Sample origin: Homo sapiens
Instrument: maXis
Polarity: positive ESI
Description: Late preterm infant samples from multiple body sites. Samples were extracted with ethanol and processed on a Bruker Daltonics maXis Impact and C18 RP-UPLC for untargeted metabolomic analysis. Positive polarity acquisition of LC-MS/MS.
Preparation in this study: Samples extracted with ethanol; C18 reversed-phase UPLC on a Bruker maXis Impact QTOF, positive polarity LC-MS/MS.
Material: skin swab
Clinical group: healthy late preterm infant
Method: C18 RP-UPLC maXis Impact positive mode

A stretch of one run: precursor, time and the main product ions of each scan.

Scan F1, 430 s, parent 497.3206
71.088 = 2%, 89.060 = 6%, 102.069 = 2%, 133.085 = 5%, 147.081 = 2%, 177.110 = 5%, 241.209 = 2%, 251.078 = 3%, 261.110 = 2%, 277.096 = 3%, 333.187 = 2%, 377.215 = 2%, 472.295 = 3%, 494.311 = 15%, 494.812 = 13%, 495.310 = 9%, 495.810 = 2%, 497.320 = 100%

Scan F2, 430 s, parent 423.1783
89.061 = 2%, 133.088 = 2%, 180.991 = 3%, 239.152 = 3%, 251.078 = 3%, 274.177 = 3%, 301.141 = 29%, 302.146 = 5%, 353.199 = 7%, 371.209 = 13%, 372.215 = 4%, 377.216 = 3%, 420.280 = 41%, 421.206 = 2%, 421.281 = 11%, 423.178 = 100%

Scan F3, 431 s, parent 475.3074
89.062 = 4%, 133.085 = 7%, 177.111 = 3%, 251.080 = 4%, 472.296 = 23%, 472.797 = 18%, 473.345 = 85%, 475.307 = 100%

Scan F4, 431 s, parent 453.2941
89.061 = 5%, 117.092 = 3%, 133.085 = 10%, 144.075 = 2%, 149.055 = 2%, 161.063 = 3%, 177.112 = 6%, 207.058 = 3%, 233.069 = 2%, 251.081 = 7%, 277.096 = 4%, 375.194 = 2%, 428.767 = 3%, 429.273 = 3%, 450.285 = 42%, 450.783 = 31%, 451.289 = 11%, 453.292 = 100%

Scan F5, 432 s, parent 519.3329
89.060 = 3%, 133.084 = 6%, 177.113 = 3%, 516.323 = 13%, 516.823 = 11%, 517.370 = 73%, 519.333 = 100%

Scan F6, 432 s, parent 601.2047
89.060 = 2%, 121.066 = 1%, 133.086 = 3%, 149.058 = 1%, 177.112 = 1%, 233.078 = 20%, 234.082 = 2%, 261.107 = 1%, 261.220 = 1%, 365.136 = 2%, 381.095 = 23%, 382.098 = 5%, 383.102 = 1%, 421.128 = 1%, 479.168 = 11%, 480.171 = 4%, 599.355 = 2%, 601.204 = 100%

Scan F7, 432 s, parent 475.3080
89.060 = 6%, 133.086 = 5%, 177.111 = 4%, 472.297 = 22%, 472.801 = 19%, 473.345 = 90%, 475.306 = 100%

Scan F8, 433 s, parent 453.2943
71.087 = 2%, 89.060 = 9%, 102.067 = 2%, 133.086 = 8%, 174.072 = 2%, 177.110 = 3%, 233.070 = 4%, 241.214 = 2%, 251.055 = 4%, 251.076 = 4%, 277.090 = 2%, 296.194 = 2%, 428.273 = 3%, 450.284 = 48%, 450.786 = 32%, 451.289 = 10%, 451.791 = 3%, 453.294 = 100%

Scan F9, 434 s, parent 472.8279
89.060 = 100%, 131.071 = 22%, 133.084 = 79%, 144.079 = 22%, 146.092 = 23%, 177.112 = 49%, 221.043 = 39%, 233.072 = 25%, 239.055 = 29%, 251.079 = 35%, 261.107 = 24%, 289.164 = 33%, 333.187 = 25%, 375.197 = 32%, 450.289 = 48%, 450.788 = 33%, 470.290 = 34%, 471.291 = 22%

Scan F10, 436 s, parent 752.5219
749.499 = 2%, 752.521 = 100%

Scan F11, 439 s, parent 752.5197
751.518 = 100%, 752.522 = 36%

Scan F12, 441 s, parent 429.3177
89.060 = 2%, 102.069 = 1%, 133.086 = 1%, 163.025 = 1%, 177.111 = 1%, 207.055 = 2%, 233.067 = 1%, 251.081 = 2%, 274.177 = 1%, 277.095 = 1%, 321.125 = 1%, 365.146 = 1%, 406.260 = 2%, 406.756 = 1%, 429.319 = 100%

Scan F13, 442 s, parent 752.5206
751.517 = 100%, 752.520 = 37%

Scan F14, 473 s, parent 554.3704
117.092 = 3%, 133.085 = 3%, 175.133 = 2%, 313.201 = 1%, 551.358 = 5%, 551.863 = 4%, 552.360 = 2%, 554.371 = 100%

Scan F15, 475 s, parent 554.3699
117.090 = 2%, 133.084 = 3%, 505.347 = 2%, 551.360 = 5%, 551.861 = 2%, 552.335 = 2%, 552.368 = 2%, 554.370 = 100%

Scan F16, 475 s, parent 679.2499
337.104 = 47%, 338.107 = 9%, 365.135 = 100%, 366.139 = 20%, 677.480 = 49%

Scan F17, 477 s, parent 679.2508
337.104 = 47%, 338.105 = 8%, 365.135 = 100%, 366.139 = 24%, 367.140 = 4%, 677.479 = 36%

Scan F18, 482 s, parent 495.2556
101.059 = 5%, 383.129 = 16%, 439.192 = 50%, 440.197 = 16%, 441.203 = 8%, 493.277 = 4%, 493.329 = 61%, 495.256 = 100%

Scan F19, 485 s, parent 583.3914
117.090 = 3%, 133.087 = 4%, 177.114 = 1%, 179.069 = 1%, 337.115 = 1%, 371.233 = 2%, 483.370 = 2%, 558.016 = 3%, 580.377 = 2%, 580.877 = 2%, 581.271 = 2%, 581.381 = 2%, 583.391 = 100%

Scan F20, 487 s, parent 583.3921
89.061 = 1%, 117.090 = 2%, 133.083 = 1%, 157.103 = 1%, 175.132 = 1%, 337.102 = 1%, 371.240 = 1%, 483.368 = 2%, 484.370 = 1%, 558.006 = 2%, 580.385 = 2%, 580.866 = 1%, 581.297 = 2%, 581.365 = 2%, 581.389 = 2%, 583.390 = 100%

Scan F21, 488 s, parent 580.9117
117.091 = 66%, 133.085 = 66%, 233.175 = 50%, 267.155 = 93%, 337.104 = 56%, 483.366 = 100%, 563.394 = 79%, 579.344 = 76%, 579.394 = 86%

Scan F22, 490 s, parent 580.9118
162.978 = 6%, 180.989 = 52%, 191.010 = 5%, 198.999 = 8%, 216.987 = 9%, 219.005 = 7%, 235.000 = 36%, 237.048 = 10%, 244.984 = 22%, 262.995 = 100%, 263.995 = 14%, 281.004 = 5%, 291.063 = 7%, 293.114 = 5%, 319.056 = 11%, 375.119 = 6%, 449.193 = 9%, 579.337 = 5%

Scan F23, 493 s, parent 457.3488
127.038 = 7%, 135.116 = 2%, 149.056 = 3%, 153.018 = 4%, 171.024 = 2%, 199.023 = 16%, 217.037 = 3%, 341.275 = 2%, 421.345 = 3%, 437.341 = 2%, 455.359 = 3%, 457.349 = 100%

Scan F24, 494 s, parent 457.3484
127.038 = 6%, 149.058 = 5%, 153.020 = 4%, 171.028 = 3%, 197.010 = 3%, 199.023 = 13%, 457.348 = 100%

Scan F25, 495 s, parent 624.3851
477.988 = 4%, 540.004 = 10%, 558.015 = 4%, 622.027 = 100%

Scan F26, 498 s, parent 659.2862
337.104 = 4%, 639.305 = 3%, 657.460 = 13%, 659.285 = 100%

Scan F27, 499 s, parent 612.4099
117.091 = 2%, 175.133 = 1%, 180.989 = 1%, 259.037 = 1%, 269.137 = 2%, 283.259 = 2%, 313.194 = 1%, 315.097 = 2%, 337.100 = 1%, 389.168 = 1%, 389.246 = 1%, 561.247 = 2%, 609.327 = 2%, 609.408 = 3%, 610.332 = 1%, 610.367 = 1%, 610.411 = 2%, 612.412 = 100%

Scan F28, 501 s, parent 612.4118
117.091 = 2%, 175.135 = 2%, 180.985 = 1%, 209.055 = 1%, 259.031 = 1%, 269.132 = 1%, 283.261 = 1%, 315.095 = 3%, 331.208 = 1%, 337.105 = 1%, 389.167 = 1%, 447.266 = 1%, 505.332 = 2%, 561.239 = 1%, 609.335 = 2%, 609.396 = 3%, 610.326 = 1%, 612.411 = 100%

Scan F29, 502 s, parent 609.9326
117.093 = 56%, 175.131 = 63%, 180.989 = 65%, 215.137 = 42%, 233.174 = 35%, 313.205 = 38%, 331.212 = 69%, 337.108 = 51%, 371.236 = 43%, 389.248 = 100%, 447.288 = 38%, 505.339 = 67%, 606.411 = 40%, 606.898 = 40%, 607.342 = 34%, 607.413 = 58%, 608.381 = 44%

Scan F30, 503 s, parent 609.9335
117.090 = 53%, 157.102 = 24%, 175.130 = 35%, 186.125 = 24%, 283.256 = 25%, 313.197 = 18%, 331.205 = 18%, 337.107 = 19%, 447.295 = 35%, 606.399 = 50%, 606.892 = 100%, 607.397 = 80%, 607.898 = 20%, 608.418 = 25%

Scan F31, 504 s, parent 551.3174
133.086 = 5%, 337.105 = 5%, 338.105 = 2%, 422.181 = 2%, 449.251 = 11%, 450.263 = 4%, 451.263 = 11%, 477.247 = 15%, 478.258 = 3%, 495.262 = 4%, 548.353 = 4%, 549.300 = 10%, 551.319 = 100%

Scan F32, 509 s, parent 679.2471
309.278 = 3%, 337.103 = 49%, 338.105 = 10%, 365.134 = 100%, 366.137 = 21%, 367.140 = 4%

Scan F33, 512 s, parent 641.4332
117.090 = 1%, 186.123 = 1%, 297.277 = 1%, 325.196 = 4%, 331.210 = 1%, 337.105 = 4%, 338.107 = 1%, 389.247 = 1%, 447.291 = 2%, 505.344 = 1%, 563.381 = 1%, 638.412 = 2%, 638.915 = 1%, 639.393 = 2%, 641.431 = 100%

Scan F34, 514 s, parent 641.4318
117.090 = 1%, 186.124 = 1%, 273.162 = 1%, 305.154 = 1%, 325.199 = 2%, 326.204 = 1%, 331.205 = 1%, 337.101 = 3%, 338.106 = 1%, 389.252 = 1%, 447.293 = 1%, 505.332 = 1%, 506.343 = 1%, 563.373 = 1%, 621.424 = 1%, 639.448 = 1%, 639.874 = 1%, 641.432 = 100%

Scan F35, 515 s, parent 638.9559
115.076 = 17%, 117.089 = 19%, 157.124 = 16%, 175.131 = 32%, 233.171 = 22%, 309.279 = 27%, 313.200 = 24%, 325.199 = 100%, 326.201 = 18%, 331.202 = 16%, 337.103 = 66%, 389.247 = 43%, 447.293 = 34%, 505.331 = 17%, 563.378 = 18%, 621.420 = 23%, 635.439 = 28%, 637.378 = 19%

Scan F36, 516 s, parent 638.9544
115.074 = 20%, 117.089 = 97%, 175.130 = 45%, 309.277 = 39%, 313.188 = 27%, 325.197 = 98%, 326.203 = 24%, 331.208 = 24%, 337.100 = 100%, 338.102 = 27%, 389.251 = 73%, 447.294 = 62%, 505.338 = 41%, 563.369 = 26%, 621.417 = 20%, 636.376 = 22%, 637.368 = 31%, 637.406 = 30%

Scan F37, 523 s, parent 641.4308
325.198 = 19%, 337.099 = 13%, 590.376 = 4%, 639.406 = 9%, 641.430 = 100%

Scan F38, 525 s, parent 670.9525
117.090 = 3%, 175.131 = 1%, 177.116 = 1%, 186.123 = 1%, 325.200 = 1%, 337.100 = 1%, 365.138 = 2%, 389.250 = 2%, 447.289 = 1%, 505.337 = 1%, 563.375 = 1%, 667.392 = 2%, 667.454 = 2%, 667.512 = 2%, 668.409 = 2%, 668.459 = 1%, 669.441 = 1%, 670.955 = 100%

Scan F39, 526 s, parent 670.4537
99.080 = 1%, 117.091 = 2%, 186.124 = 1%, 233.171 = 1%, 325.201 = 1%, 337.102 = 1%, 365.138 = 1%, 389.251 = 1%, 447.294 = 1%, 448.294 = 1%, 505.333 = 1%, 563.384 = 1%, 621.423 = 1%, 667.406 = 1%, 667.518 = 1%, 667.947 = 1%, 668.400 = 1%, 670.455 = 100%

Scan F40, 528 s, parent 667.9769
115.073 = 37%, 117.090 = 57%, 157.106 = 32%, 175.130 = 98%, 186.124 = 37%, 233.174 = 35%, 313.195 = 45%, 325.197 = 69%, 331.209 = 47%, 365.134 = 60%, 389.252 = 100%, 447.292 = 83%, 505.329 = 57%, 563.373 = 71%, 621.410 = 42%, 664.478 = 39%, 665.447 = 32%, 665.485 = 35%

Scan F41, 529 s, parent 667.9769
115.074 = 40%, 117.091 = 98%, 175.132 = 100%, 176.142 = 39%, 186.122 = 79%, 233.178 = 69%, 325.198 = 47%, 331.204 = 39%, 349.266 = 32%, 365.135 = 80%, 389.253 = 75%, 447.291 = 95%, 448.294 = 48%, 505.342 = 64%, 563.376 = 76%, 621.425 = 57%, 664.481 = 46%, 665.489 = 53%

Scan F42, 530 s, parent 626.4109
541.006 = 11%, 559.019 = 3%, 622.024 = 4%, 623.031 = 100%, 624.034 = 28%, 626.411 = 10%

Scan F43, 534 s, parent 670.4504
115.075 = 3%, 117.085 = 1%, 175.121 = 1%, 197.007 = 2%, 253.068 = 1%, 325.196 = 1%, 365.138 = 3%, 407.206 = 2%, 447.290 = 2%, 459.324 = 2%, 505.336 = 3%, 621.428 = 2%, 667.079 = 1%, 667.400 = 3%, 667.456 = 1%, 668.406 = 2%, 670.452 = 100%

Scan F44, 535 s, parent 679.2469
117.091 = 5%, 175.133 = 4%, 337.102 = 48%, 338.106 = 9%, 365.134 = 100%, 366.138 = 22%

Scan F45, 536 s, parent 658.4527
115.074 = 27%, 156.093 = 6%, 173.114 = 9%, 175.131 = 6%, 231.160 = 8%, 255.157 = 7%, 329.190 = 8%, 337.095 = 7%, 389.248 = 6%, 445.273 = 10%, 447.290 = 10%, 503.317 = 10%, 561.357 = 11%, 563.378 = 9%, 655.429 = 100%, 655.930 = 77%, 656.434 = 40%, 656.934 = 8%

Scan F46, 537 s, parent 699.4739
117.090 = 3%, 157.104 = 1%, 175.130 = 1%, 186.125 = 2%, 233.173 = 1%, 311.290 = 1%, 331.210 = 1%, 337.103 = 1%, 389.247 = 1%, 390.255 = 1%, 447.291 = 2%, 460.318 = 1%, 505.336 = 1%, 563.370 = 1%, 621.416 = 1%, 680.458 = 1%, 697.462 = 1%, 699.472 = 100%

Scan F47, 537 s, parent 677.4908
117.090 = 9%, 175.132 = 8%, 337.102 = 50%, 338.107 = 11%, 365.134 = 100%, 366.137 = 22%

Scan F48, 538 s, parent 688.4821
115.076 = 29%, 117.091 = 100%, 157.103 = 28%, 175.132 = 65%, 186.122 = 26%, 233.174 = 30%, 313.197 = 31%, 331.208 = 36%, 389.247 = 85%, 447.293 = 100%, 448.294 = 32%, 505.336 = 58%, 563.378 = 59%, 621.415 = 55%, 622.422 = 26%, 679.457 = 52%, 686.449 = 32%, 686.944 = 22%

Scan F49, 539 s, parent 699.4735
99.081 = 1%, 117.090 = 2%, 175.131 = 1%, 186.120 = 1%, 233.173 = 1%, 331.205 = 1%, 337.106 = 1%, 389.243 = 1%, 447.289 = 2%, 505.330 = 1%, 506.342 = 1%, 563.377 = 1%, 564.369 = 1%, 621.419 = 1%, 679.457 = 2%, 699.472 = 100%

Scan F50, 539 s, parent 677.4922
87.044 = 5%, 99.080 = 3%, 108.085 = 7%, 115.076 = 4%, 117.091 = 8%, 137.106 = 4%, 157.121 = 6%, 175.132 = 9%, 233.172 = 3%, 337.103 = 51%, 338.107 = 7%, 365.134 = 100%, 366.136 = 18%

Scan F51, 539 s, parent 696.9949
115.078 = 23%, 117.091 = 51%, 157.101 = 46%, 175.129 = 57%, 186.124 = 29%, 233.173 = 40%, 313.192 = 31%, 337.102 = 30%, 371.232 = 26%, 389.249 = 77%, 447.293 = 100%, 459.321 = 28%, 503.318 = 22%, 505.330 = 58%, 563.375 = 35%, 621.414 = 51%, 679.455 = 33%, 695.479 = 25%

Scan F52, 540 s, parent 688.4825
99.080 = 20%, 115.075 = 23%, 117.091 = 100%, 157.103 = 35%, 175.131 = 58%, 233.173 = 37%, 313.198 = 28%, 331.207 = 38%, 371.239 = 20%, 389.249 = 63%, 447.291 = 88%, 448.291 = 20%, 505.336 = 74%, 506.335 = 20%, 563.371 = 45%, 621.416 = 47%, 622.421 = 22%, 679.454 = 48%

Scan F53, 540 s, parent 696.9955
117.091 = 83%, 157.102 = 59%, 175.131 = 67%, 186.121 = 52%, 215.143 = 30%, 233.176 = 44%, 313.200 = 52%, 331.206 = 53%, 337.103 = 29%, 389.248 = 100%, 447.290 = 89%, 505.337 = 69%, 563.373 = 75%, 621.414 = 72%, 679.464 = 48%, 680.460 = 35%, 693.468 = 36%, 695.472 = 40%

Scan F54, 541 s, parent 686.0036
115.075 = 30%, 117.091 = 89%, 157.121 = 26%, 175.132 = 60%, 186.123 = 18%, 233.174 = 28%, 313.194 = 32%, 331.209 = 33%, 371.240 = 29%, 389.249 = 100%, 445.271 = 19%, 447.294 = 93%, 448.291 = 20%, 503.315 = 23%, 505.335 = 85%, 563.373 = 66%, 621.418 = 43%, 679.457 = 46%

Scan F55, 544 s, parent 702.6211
355.298 = 4%, 365.134 = 9%, 384.325 = 42%, 385.328 = 13%, 401.351 = 21%, 402.355 = 6%, 665.596 = 13%, 666.594 = 5%, 698.968 = 17%, 699.473 = 100%, 699.976 = 75%, 700.476 = 35%, 700.979 = 11%

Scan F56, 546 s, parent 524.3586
173.153 = 4%, 522.597 = 13%, 524.358 = 100%

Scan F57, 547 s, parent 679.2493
337.104 = 49%, 338.104 = 11%, 365.135 = 100%, 366.138 = 26%, 381.384 = 8%, 645.628 = 13%, 646.632 = 3%, 677.442 = 6%

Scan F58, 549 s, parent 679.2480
337.102 = 48%, 338.107 = 8%, 365.135 = 100%, 366.138 = 22%, 367.140 = 4%, 381.380 = 9%, 645.626 = 8%, 646.628 = 4%, 677.439 = 5%

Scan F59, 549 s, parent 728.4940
117.090 = 1%, 157.103 = 1%, 175.132 = 2%, 186.120 = 2%, 313.195 = 1%, 331.204 = 1%, 389.251 = 1%, 447.291 = 2%, 505.338 = 2%, 563.378 = 2%, 621.414 = 1%, 724.973 = 2%, 725.495 = 8%, 725.825 = 11%, 726.162 = 7%, 726.492 = 6%, 726.826 = 2%, 728.494 = 100%

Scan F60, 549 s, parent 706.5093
87.045 = 13%, 99.082 = 10%, 108.085 = 23%, 115.075 = 18%, 117.091 = 37%, 137.105 = 6%, 157.120 = 16%, 166.127 = 11%, 175.131 = 38%, 233.174 = 16%, 365.134 = 100%, 366.138 = 16%, 367.271 = 5%, 702.948 = 7%, 703.456 = 5%, 703.518 = 5%, 703.625 = 5%, 704.532 = 7%

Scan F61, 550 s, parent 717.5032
115.075 = 25%, 117.089 = 100%, 157.122 = 25%, 175.132 = 52%, 186.123 = 37%, 233.174 = 36%, 313.196 = 36%, 331.207 = 29%, 371.237 = 25%, 389.249 = 75%, 447.293 = 83%, 448.296 = 24%, 505.332 = 80%, 506.339 = 28%, 563.374 = 54%, 564.375 = 27%, 621.414 = 58%, 679.459 = 56%

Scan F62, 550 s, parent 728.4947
117.090 = 1%, 157.103 = 1%, 175.133 = 1%, 233.175 = 1%, 313.204 = 1%, 389.251 = 1%, 447.288 = 2%, 505.332 = 2%, 563.377 = 1%, 621.416 = 1%, 679.462 = 1%, 724.959 = 1%, 725.493 = 6%, 725.829 = 7%, 726.160 = 6%, 726.497 = 3%, 726.832 = 2%, 728.493 = 100%

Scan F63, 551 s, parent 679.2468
337.103 = 47%, 338.107 = 11%, 365.135 = 100%, 366.138 = 22%, 367.142 = 4%, 381.381 = 8%, 645.622 = 8%

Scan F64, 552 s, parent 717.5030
99.080 = 23%, 117.091 = 83%, 157.101 = 25%, 157.121 = 23%, 175.132 = 62%, 186.123 = 41%, 233.173 = 40%, 313.198 = 32%, 331.206 = 37%, 371.240 = 23%, 389.250 = 100%, 447.291 = 90%, 448.297 = 29%, 505.333 = 97%, 506.334 = 26%, 563.375 = 65%, 621.414 = 50%, 679.457 = 51%

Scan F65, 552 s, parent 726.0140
99.082 = 30%, 115.074 = 38%, 117.090 = 53%, 157.103 = 33%, 175.131 = 46%, 233.171 = 42%, 337.105 = 49%, 389.250 = 100%, 447.288 = 70%, 505.333 = 73%, 563.376 = 58%, 621.416 = 75%, 679.458 = 54%, 680.457 = 34%, 723.389 = 66%, 723.594 = 28%, 724.393 = 44%, 724.464 = 33%

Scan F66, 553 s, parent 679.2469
337.103 = 50%, 338.107 = 9%, 365.134 = 100%, 366.138 = 21%, 367.143 = 4%, 381.384 = 5%, 645.629 = 5%, 677.420 = 3%

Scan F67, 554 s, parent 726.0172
99.080 = 22%, 117.089 = 53%, 157.103 = 42%, 175.132 = 45%, 186.123 = 41%, 215.143 = 20%, 313.196 = 32%, 331.210 = 25%, 337.103 = 100%, 338.112 = 26%, 389.248 = 61%, 447.290 = 61%, 505.332 = 53%, 563.373 = 59%, 621.414 = 30%, 622.420 = 26%, 679.458 = 37%, 723.390 = 25%

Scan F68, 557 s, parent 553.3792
550.625 = 8%, 551.348 = 2%, 551.632 = 3%, 553.380 = 100%

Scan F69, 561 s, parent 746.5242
115.076 = 30%, 117.091 = 100%, 157.120 = 25%, 175.131 = 62%, 186.124 = 38%, 233.174 = 25%, 313.197 = 41%, 331.208 = 36%, 389.251 = 88%, 447.293 = 96%, 448.297 = 28%, 505.333 = 91%, 563.374 = 73%, 564.380 = 30%, 621.417 = 43%, 622.420 = 27%, 679.457 = 51%, 737.500 = 52%

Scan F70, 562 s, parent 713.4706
87.044 = 4%, 108.086 = 4%, 115.074 = 10%, 117.092 = 9%, 137.104 = 4%, 157.119 = 5%, 166.128 = 4%, 175.130 = 5%, 215.143 = 4%, 233.171 = 4%, 337.098 = 8%, 389.251 = 5%, 447.293 = 5%, 563.378 = 4%, 621.416 = 4%, 679.446 = 4%, 711.427 = 6%, 713.469 = 100%

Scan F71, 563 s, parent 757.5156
117.090 = 2%, 157.103 = 1%, 175.132 = 1%, 186.124 = 1%, 215.143 = 1%, 233.173 = 1%, 313.194 = 1%, 389.250 = 2%, 447.291 = 2%, 505.334 = 2%, 506.335 = 1%, 563.374 = 2%, 621.416 = 1%, 622.418 = 1%, 679.459 = 1%, 680.464 = 1%, 737.499 = 1%, 757.515 = 100%

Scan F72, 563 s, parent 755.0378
115.075 = 27%, 117.091 = 68%, 157.118 = 51%, 175.132 = 51%, 186.120 = 85%, 233.174 = 55%, 331.205 = 32%, 389.250 = 94%, 445.272 = 27%, 447.291 = 82%, 448.294 = 32%, 505.336 = 100%, 506.336 = 32%, 563.379 = 75%, 564.386 = 32%, 621.417 = 56%, 679.459 = 68%, 737.496 = 56%

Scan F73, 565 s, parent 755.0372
115.076 = 38%, 117.092 = 38%, 157.104 = 30%, 175.130 = 67%, 186.122 = 37%, 233.174 = 52%, 313.192 = 33%, 331.208 = 38%, 337.102 = 33%, 371.238 = 34%, 389.253 = 72%, 447.293 = 68%, 505.335 = 75%, 563.375 = 100%, 564.371 = 30%, 621.418 = 90%, 679.458 = 59%, 737.500 = 46%

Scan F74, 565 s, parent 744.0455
115.075 = 50%, 117.090 = 70%, 157.121 = 27%, 175.131 = 47%, 233.174 = 37%, 313.196 = 43%, 331.209 = 22%, 371.238 = 24%, 387.233 = 28%, 389.249 = 95%, 447.293 = 100%, 503.317 = 27%, 505.334 = 93%, 563.375 = 68%, 621.416 = 71%, 679.456 = 76%, 680.459 = 22%, 737.498 = 49%
